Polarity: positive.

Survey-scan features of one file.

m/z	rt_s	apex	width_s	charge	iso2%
149.025	585	7.1e0	4	-	-
116.977	585	6.1e0	5	-	-
143.957	586	1.5e1	3	-	-
101.071	586	8.1e0	5	-	-
102.015	587	1.1e1	8	-	-
156.974	587	1.0e1	5	-	-
137.995	587	6.1e0	6	-	-
144.980	587	6.1e0	7	-	-
101.009	587	5.1e0	6	-	-
140.994	588	1.3e1	3	-	-
130.008	588	1.9e1	12	-	-
114.971	588	1.0e1	6	-	-
100.010	588	9.1e0	6	-	-
243.890	588	9.1e0	4	-	-
110.524	589	5.1e0	5	-	-
145.931	590	1.2e1	4	-	-
117.937	590	1.0e1	5	-	-
147.965	590	6.5e0	4	-	-
115.966	591	2.1e1	14	-	-
111.520	592	2.1e1	5	-	-
176.973	593	7.2e0	5	-	-
100.005	593	6.1e0	2	-	-
102.130	594	5.6e0	4	-	-
101.075	594	9.1e0	6	-	-
199.980	594	6.1e0	5	-	-
184.988	595	2.1e1	3	-	-
171.996	595	1.2e1	4	-	-
149.951	595	6.1e0	4	-	-
143.040	595	6.1e0	3	-	-
183.082	595	4.3e1	3	-	-
277.221	595	5.9e0	4	-	-
182.971	596	1.7e1	7	-	-
113.014	596	1.4e1	13	-	-
114.965	597	1.2e1	6	-	-
112.953	597	1.1e1	3	-	-
102.090	597	6.1e0	3	-	-
139.027	597	5.7e0	3	-	-
111.982	598	1.5e1	4	-	-
144.977	598	7.1e0	6	-	-
102.017	598	1.1e1	7	-	-
158.003	599	2.4e1	11	-	-
110.018	600	3.9e1	21	-	-
387.188	600	1.5e1	3	-	-
204.972	600	6.1e0	6	-	-
182.974	601	1.7e1	3	-	-
141.000	601	1.2e1	8	-	-
110.523	601	8.1e0	5	-	-
100.014	601	7.1e0	8	-	-
127.967	601	6.1e0	5	-	-
141.964	602	4.7e1	7	-	-
112.958	602	1.7e1	7	-	-
130.009	602	1.4e1	7	-	-
186.959	603	4.8e1	10	-	-
149.950	603	9.1e0	7	-	-
143.963	603	1.8e1	5	-	-
169.978	603	1.8e1	2	-	-
128.953	604	4.4e1	21	-	-
111.520	605	2.4e1	11	-	-
111.983	605	2.2e1	6	-	-
241.888	605	1.7e1	6	-	-
157.999	606	2.5e1	8	-	-
186.959	607	4.4e1	7	-	-
446.256	607	3.0e1	5	-	-
100.511	607	2.6e1	13	-	-
182.967	607	1.3e1	5	-	-
140.950	607	6.6e0	5	-	-
415.214	607	4.5e1	6	-	-
117.930	608	5.1e0	4	-	-
154.990	608	1.7e1	5	-	-
337.224	608	6.1e0	3	-	-
112.515	609	1.2e1	4	-	-
139.987	610	2.8e1	5	-	-
101.506	610	6.5e0	3	-	-
101.009	610	6.1e0	4	-	-
113.018	611	1.3e1	5	-	-
142.956	611	5.1e0	4	-	-
143.963	612	1.7e1	4	-	-
130.008	612	9.9e0	3	-	-
135.112	612	7.1e0	4	-	-
109.517	612	6.1e0	6	-	-
101.066	613	7.1e0	8	-	-
111.111	613	5.1e0	5	-	-
163.987	614	5.1e0	5	-	-
158.004	614	2.8e1	6	-	-
113.012	614	1.1e1	4	-	-
117.961	614	9.1e0	4	-	-
111.517	615	2.1e1	8	-	-
169.975	615	1.2e1	3	-	-
102.037	615	5.1e0	4	-	-
101.504	615	5.1e0	4	-	-
115.967	615	2.3e1	11	-	-
184.986	615	2.1e1	6	-	-
171.996	615	1.7e1	3	-	-
241.886	616	1.8e1	9	-	-
165.989	616	8.1e0	8	-	-
130.965	616	4.2e1	12	-	-
154.991	616	2.2e1	5	-	-
112.956	616	1.7e1	8	-	-
258.883	616	1.5e1	4	-	-
568.241	616	6.1e0	4	-	-
176.978	616	6.1e0	6	-	-
498.313	617	1.6e1	2	-	-
111.522	617	1.5e1	6	-	-
575.265	617	7.1e0	5	-	-
141.958	618	4.4e1	6	-	-
144.980	618	6.1e0	8	-	-
191.179	619	1.1e1	3	-	-
186.958	619	3.9e1	7	-	-
346.293	619	2.1e1	4	-	-
113.019	619	1.9e1	5	-	-
165.984	619	9.0e0	5	-	-
143.045	620	6.1e0	5	-	-
115.963	620	2.1e1	4	-	-
137.974	620	7.1e0	5	-	-
368.142	621	4.3e1	5	2	-
139.991	621	3.0e1	16	-	-
704.829	621	2.6e1	3	-	-
677.365	621	4.7e1	3	1	-
571.233	621	2.6e1	3	-	-
615.301	621	1.2e1	4	-	-
406.171	621	1.2e1	6	-	-
731.783	621	9.1e0	4	-	-
110.019	622	3.6e1	83	-	-
243.210	622	1.6e1	3	-	-
358.165	622	1.0e1	2	-	-
184.981	622	2.0e1	10	-	-
112.518	622	1.3e1	8	-	-
139.986	624	2.8e1	8	-	-
113.013	624	1.2e1	3	-	-
115.967	625	2.3e1	5	-	-
114.973	625	1.0e1	8	-	-
140.995	626	1.7e1	5	-	-
154.988	626	1.7e1	7	-	-
114.968	626	1.1e1	11	-	-
111.522	627	2.1e1	6	-	-
117.957	627	1.3e1	4	-	-
139.990	627	3.0e1	4	-	-
186.962	628	3.9e1	16	-	-
143.959	628	1.9e1	9	-	-
101.068	628	9.1e0	5	-	-
100.009	628	6.1e0	5	-	-
112.514	628	1.3e1	4	-	-
184.992	629	2.2e1	4	-	-
145.940	629	1.3e1	5	-	-
156.986	629	1.3e1	4	-	-
159.968	629	8.0e0	3	-	-
130.968	630	4.0e1	12	-	-
516.337	630	9.1e0	3	-	-
171.996	630	9.1e0	8	-	-
113.013	631	1.3e1	3	-	-
618.247	631	5.1e0	3	-	-
452.227	631	1.2e1	7	-	-
101.079	631	6.1e0	4	-	-
115.964	632	1.9e1	5	-	-
102.012	632	9.6e0	3	-	-
460.260	633	9.1e0	5	-	-
184.988	633	2.2e1	4	-	-
101.511	634	7.1e0	5	-	-
241.885	634	1.8e1	5	-	-
112.519	634	1.4e1	5	-	-
112.960	635	1.8e1	13	-	-
142.962	635	7.2e0	3	-	-
677.364	637	3.6e1	5	-	-
515.318	637	3.4e1	6	-	-
722.433	637	1.7e1	3	-	-
704.330	637	4.8e1	4	-	-
368.147	637	4.3e1	5	2	-
366.144	637	4.1e1	4	-	-
733.303	637	2.9e1	3	1	-
702.354	637	1.5e1	6	-	-
731.789	637	1.4e1	4	-	-
730.774	637	1.4e1	4	-	-
633.275	637	1.1e1	5	-	-
365.654	637	1.1e1	4	-	-
659.358	638	3.7e1	8	-	-
706.815	638	2.1e1	4	-	-
715.318	638	1.7e1	6	-	-
795.190	638	8.1e0	6	-	-
393.603	638	5.1e0	4	-	-
337.257	638	7.1e0	4	-	-
101.076	639	7.1e0	5	-	-
275.194	639	1.7e1	3	-	-
130.967	640	3.6e1	16	-	-
111.517	641	1.9e1	4	-	-
113.016	641	1.3e1	3	-	-
115.967	642	2.1e1	8	-	-
171.995	642	1.2e1	6	-	-
101.506	642	6.1e0	4	-	-
184.987	643	2.3e1	4	-	-
153.986	643	8.1e0	3	-	-
111.981	643	1.7e1	10	-	-
126.954	643	7.0e0	5	-	-
102.023	643	5.1e0	4	-	-
158.004	644	2.5e1	24	-	-
124.963	644	5.1e0	5	-	-
182.977	645	1.7e1	4	-	-
140.997	645	1.3e1	5	-	-
100.954	645	8.1e0	3	-	-
114.972	646	7.1e0	11	-	-
100.010	646	9.1e0	4	-	-
141.960	647	5.0e1	13	-	-
111.520	647	2.4e1	22	-	-
112.521	647	1.4e1	8	-	-
169.979	647	1.1e1	2	-	-
110.517	647	8.1e0	13	-	-
165.992	647	1.1e1	3	-	-
102.089	647	6.1e0	3	-	-
101.074	648	8.1e0	6	-	-
147.966	648	5.1e0	7	-	-
143.960	648	2.5e1	6	-	-
113.018	648	1.6e1	7	-	-
140.993	648	1.3e1	6	-	-
145.927	648	7.7e0	5	-	-
246.870	648	5.1e0	4	-	-
243.883	649	1.1e1	4	-	-
139.990	649	3.8e1	7	-	-
256.907	649	5.1e0	7	-	-
130.008	650	1.9e1	17	-	-
241.887	650	1.5e1	4	-	-
521.257	650	1.0e1	4	-	-
137.992	651	7.1e0	4	-	-
117.959	651	1.4e1	6	-	-
128.954	652	3.7e1	16	-	-
140.998	653	1.6e1	5	-	-
167.997	653	6.1e0	5	-	-
141.961	654	4.9e1	6	-	-
182.982	654	1.7e1	6	-	-
102.015	654	9.6e0	2	-	-
100.508	655	3.1e1	70	-	-
100.012	655	1.3e1	7	-	-
186.962	656	4.2e1	9	-	-
113.014	656	1.2e1	3	-	-
156.986	656	8.1e0	4	-	-
165.985	657	9.1e0	3	-	-
199.989	657	6.1e0	5	-	-
138.971	658	1.0e1	3	-	-
303.888	658	8.1e0	4	-	-
111.983	659	1.9e1	6	-	-
101.008	659	5.1e0	7	-	-
112.965	660	1.6e1	10	-	-
101.073	660	1.2e1	4	-	-
159.972	660	9.0e0	5	-	-
114.016	660	5.1e0	3	-	-
348.133	660	2.1e1	4	-	-
775.420	660	1.0e1	8	-	-
331.140	661	2.2e1	4	-	-
259.207	661	1.2e1	4	-	-
112.977	661	5.1e0	5	-	-
331.130	662	1.8e1	4	-	-
135.120	662	8.1e0	5	-	-
130.968	662	2.6e1	9	-	-
112.961	662	1.5e1	4	-	-
116.975	662	7.1e0	3	-	-
154.997	663	1.4e1	4	-	-
701.366	663	6.1e0	3	-	-
185.979	663	5.1e0	4	-	-
109.519	663	5.1e0	6	-	-
112.084	664	6.1e0	6	-	-
140.999	665	1.4e1	6	-	-
337.267	665	1.1e1	8	-	-
334.252	666	3.5e1	4	-	-
139.024	666	7.6e0	5	-	-
661.387	666	8.1e0	5	-	-
102.130	666	7.1e0	2	-	-
831.364	666	6.2e0	4	-	-
733.316	666	6.1e0	4	-	-
154.992	667	2.4e1	7	-	-
114.017	667	6.1e0	5	-	-
158.001	668	1.9e1	8	-	-
169.975	668	1.0e1	10	-	-
467.131	668	7.1e0	3	-	-
114.971	668	7.1e0	7	-	-
126.962	668	5.1e0	5	-	-
111.520	669	3.0e1	51	-	-
130.006	669	8.8e0	5	-	-
149.025	669	5.1e0	5	-	-
561.174	669	1.6e1	3	-	-
165.987	669	1.0e1	4	-	-
469.227	670	2.8e1	6	-	-
559.167	670	2.4e1	7	-	-
101.509	670	9.1e0	3	-	-
153.983	670	7.1e0	10	-	-
182.976	671	2.1e1	7	-	-
110.518	671	9.1e0	2	-	-
488.235	671	1.8e1	5	-	-
223.991	672	6.2e0	7	-	-
102.009	672	6.1e0	5	-	-
102.017	672	9.1e0	4	-	-
112.955	672	7.1e0	3	-	-
163.990	673	7.1e0	3	-	-
178.984	673	5.1e0	3	-	-
130.968	673	2.6e1	7	-	-
141.958	674	4.5e1	2	-	-
143.958	674	1.9e1	7	-	-
116.971	674	4.9e0	3	-	-
337.281	675	3.7e1	5	-	-
633.203	675	2.4e1	2	-	-
144.977	675	7.7e0	6	-	-
337.267	676	2.8e1	4	-	-
100.015	676	8.1e0	5	-	-
112.956	676	1.0e1	3	-	-
182.191	677	8.1e0	7	-	-
287.630	677	1.9e1	4	-	-
619.265	677	1.6e1	6	-	-
184.067	677	6.1e0	5	-	-
130.967	678	2.2e1	4	-	-
112.515	678	1.5e1	8	-	-
110.521	678	6.1e0	4	-	-
115.964	678	3.0e1	6	-	-
412.213	678	2.1e1	4	-	-
101.071	678	1.2e1	10	-	-
153.989	678	5.1e0	4	-	-
186.962	679	3.6e1	7	-	-
596.304	679	2.0e1	6	-	-
633.203	680	4.4e1	5	-	-
632.186	680	3.2e1	5	-	-
561.266	680	3.0e1	7	-	-
241.889	680	1.7e1	5	-	-
128.952	681	2.8e1	8	-	-
100.011	682	1.4e1	2	-	-
497.315	682	3.6e1	3	1	-
159.961	682	7.1e0	4	-	-
497.305	683	3.9e1	4	-	-
532.339	683	3.6e1	2	-	-
112.518	683	1.6e1	8	-	-
243.204	683	1.0e1	5	-	-
115.968	683	2.3e1	8	-	-
355.276	683	1.8e1	3	-	-
101.010	683	5.1e0	3	-	-
140.996	684	2.6e1	11	-	-
158.004	684	2.1e1	9	-	-
523.289	684	3.1e1	5	-	-
114.970	684	9.1e0	7	-	-
269.179	684	5.1e0	3	-	-
143.962	685	2.4e1	8	-	-
482.326	685	1.5e1	7	-	-
337.277	685	2.8e1	4	-	-
171.997	686	8.8e0	4	-	-
139.027	687	5.7e0	3	-	-
130.966	687	2.8e1	9	-	-
775.427	687	1.1e1	7	1	-
141.958	689	3.5e1	3	-	-
114.017	689	9.4e0	2	-	-
184.989	690	2.6e1	7	-	-
471.147	690	1.4e1	5	-	-
112.964	690	8.1e0	4	-	-
114.973	690	6.1e0	3	-	-
112.084	690	6.1e0	2	-	-
337.269	690	1.7e1	4	-	-
563.189	691	1.8e1	4	-	-
505.258	691	3.1e1	8	-	-
984.539	691	1.3e1	4	1	-
156.977	691	1.2e1	4	-	-
334.158	691	5.1e0	4	-	-
141.967	692	3.8e1	3	-	-
561.186	692	2.9e1	6	-	-
558.167	692	2.8e1	4	-	-
128.956	692	2.4e1	7	-	-
282.092	692	1.1e1	4	-	-
461.288	692	7.1e0	4	-	-
163.994	692	6.1e0	6	-	-
101.507	692	6.1e0	5	-	-
199.985	692	5.1e0	3	-	-
529.253	692	2.4e1	5	-	-
140.992	692	1.8e1	4	-	-
111.982	692	1.6e1	7	-	-
111.522	693	2.3e1	4	-	-
186.960	693	3.8e1	5	-	-
130.972	693	2.2e1	3	-	-
581.260	693	1.0e1	5	-	-
632.206	693	8.1e0	5	-	-
102.014	693	6.1e0	3	-	-
139.025	693	6.1e0	5	-	-
452.241	694	3.2e1	6	-	-
143.961	694	1.7e1	4	-	-
288.629	694	2.3e1	6	-	-
153.988	694	7.1e0	5	-	-
158.001	695	1.9e1	12	-	-
112.960	695	1.5e1	5	-	-
619.255	696	1.7e1	5	-	-
423.270	696	1.4e1	4	-	-
581.260	696	1.0e1	5	-	-
561.268	696	1.0e1	4	-	-
142.993	697	1.0e1	5	-	-
637.201	697	1.2e1	4	-	-
204.137	697	8.1e0	6	-	-
313.913	697	6.1e0	4	-	-
538.301	698	2.7e1	7	-	-
182.976	698	2.2e1	6	-	-
546.364	698	1.2e1	5	-	-
116.975	698	5.1e0	3	-	-
497.303	698	3.0e1	5	-	-
560.374	698	2.6e1	4	-	-
571.240	698	1.6e1	5	-	-
539.294	698	1.2e1	4	-	-
169.986	698	9.1e0	4	-	-
128.953	699	2.3e1	4	-	-
100.008	699	9.1e0	4	-	-
186.967	700	3.8e1	4	-	-
155.959	701	5.1e0	4	-	-
